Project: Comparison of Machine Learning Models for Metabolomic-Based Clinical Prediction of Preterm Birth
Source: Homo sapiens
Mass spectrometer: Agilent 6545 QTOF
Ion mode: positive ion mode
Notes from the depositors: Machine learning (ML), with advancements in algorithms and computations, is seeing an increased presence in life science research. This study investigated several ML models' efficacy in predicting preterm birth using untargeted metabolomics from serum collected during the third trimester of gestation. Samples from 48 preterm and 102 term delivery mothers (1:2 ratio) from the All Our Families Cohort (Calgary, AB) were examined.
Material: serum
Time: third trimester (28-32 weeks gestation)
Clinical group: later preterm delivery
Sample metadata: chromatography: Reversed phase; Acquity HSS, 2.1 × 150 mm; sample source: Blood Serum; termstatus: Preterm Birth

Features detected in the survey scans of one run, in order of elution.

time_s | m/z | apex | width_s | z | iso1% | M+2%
251 | 309.081 | 7.0e2 | 4 | - | - | -
251 | 155.013 | 5.9e2 | 4 | - | - | -
251 | 539.268 | 3.0e3 | 3 | 2 | 54 | -
251 | 202.047 | 1.8e3 | 3 | - | - | -
251 | 626.350 | 1.5e3 | 22 | - | - | -
251 | 811.455 | 1.1e3 | 13 | - | - | -
251 | 670.376 | 9.2e2 | 14 | - | - | -
251 | 207.102 | 7.5e2 | 4 | - | - | -
251 | 180.065 | 2.8e3 | 3 | - | - | -
251 | 333.147 | 1.8e3 | 3 | - | - | -
251 | 224.029 | 9.3e2 | 3 | - | - | -
251 | 165.052 | 8.7e2 | 3 | - | - | -
251 | 114.128 | 7.3e2 | 3 | - | - | -
251 | 275.138 | 6.1e2 | 3 | - | - | -
251 | 218.012 | 5.4e2 | 4 | - | - | -
251 | 372.497 | 5.0e2 | 3 | - | - | -
251 | 125.059 | 4.7e2 | 4 | - | - | -
252 | 160.133 | 2.0e3 | 3 | - | - | -
252 | 248.125 | 4.1e2 | 3 | - | - | -
252 | 197.115 | 1.5e3 | 5 | - | - | -
252 | 291.167 | 1.3e3 | 7 | - | - | -
252 | 345.178 | 8.5e2 | 3 | - | - | -
252 | 117.091 | 4.6e2 | 5 | - | - | -
253 | 294.085 | 1.4e3 | 5 | - | - | -
253 | 213.012 | 8.8e2 | 3 | - | - | -
253 | 136.562 | 6.3e2 | 6 | - | - | -
253 | 193.143 | 2.3e3 | 5 | - | - | -
253 | 132.101 | 4.8e2 | 5 | - | - | -
253 | 222.149 | 4.4e2 | 3 | - | - | -
253 | 407.187 | 5.6e2 | 4 | - | - | -
253 | 345.082 | 5.1e2 | 6 | - | - | -
253 | 301.095 | 4.4e2 | 3 | - | - | -
254 | 123.081 | 1.1e3 | 5 | - | - | -
254 | 415.846 | 1.0e3 | 3 | - | - | -
254 | 364.222 | 8.8e2 | 15 | - | - | -
254 | 148.562 | 7.8e2 | 4 | - | - | -
254 | 622.762 | 5.6e2 | 4 | 2 | 74 | -
254 | 403.197 | 5.5e2 | 3 | - | - | -
254 | 610.319 | 4.7e2 | 7 | - | - | -
254 | 116.550 | 6.5e2 | 7 | - | - | -
